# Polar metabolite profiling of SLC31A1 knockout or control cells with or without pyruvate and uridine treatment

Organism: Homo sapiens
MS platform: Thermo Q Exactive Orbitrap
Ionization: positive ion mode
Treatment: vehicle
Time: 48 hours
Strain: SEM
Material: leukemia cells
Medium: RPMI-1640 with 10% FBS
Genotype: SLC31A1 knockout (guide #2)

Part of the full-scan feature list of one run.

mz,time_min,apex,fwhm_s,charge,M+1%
199.091,13.67,3.9e4,23,-,-
371.021,13.70,1.7e5,19,1,14
412.071,13.70,6.1e4,17,-,-
779.421,13.70,3.6e4,11,-,-
349.039,13.72,8.7e4,19,-,-
394.096,13.72,3.6e4,17,-,-
779.512,13.78,5.4e4,46,-,-
714.471,13.80,4.3e4,31,3,154
857.564,13.83,5.6e4,19,-,-
714.887,13.85,4.5e4,22,-,-
857.261,13.85,3.2e4,14,-,-
779.330,13.88,4.3e4,29,-,-
281.029,13.88,4.1e4,28,-,-
343.026,13.91,8.3e4,14,-,-
401.031,13.91,4.9e4,28,-,-
396.075,13.91,3.4e4,31,-,-
565.062,13.91,3.2e4,20,-,-
70.065,13.93,1.3e5,8,-,-
321.044,13.93,6.2e4,12,-,-
714.722,13.96,8.6e4,22,-,-
714.638,13.98,8.8e4,12,-,-
560.106,13.98,6.8e4,20,1,38
779.603,13.98,6.7e4,36,-,-
229.199,14.01,5.7e4,140,-,-
779.421,14.01,4.6e4,32,-,-
213.075,14.01,4.2e4,22,-,-
484.092,14.01,3.6e4,23,-,-
175.057,14.03,1.3e5,14,-,-
175.132,14.03,7.8e4,25,-,-
175.183,14.03,4.9e4,12,-,-
311.179,14.03,4.8e4,149,-,-
627.116,14.03,4.6e4,20,-,-
175.140,14.03,3.0e4,18,-,-
88.076,14.06,3.9e5,248,1,5
75.075,14.06,4.7e4,11,-,-
175.111,14.09,3.2e5,17,-,-
175.125,14.09,2.5e5,20,-,-
175.108,14.09,1.5e5,14,-,-
185.118,14.09,8.0e4,11,-,-
157.108,14.09,6.8e4,23,-,-
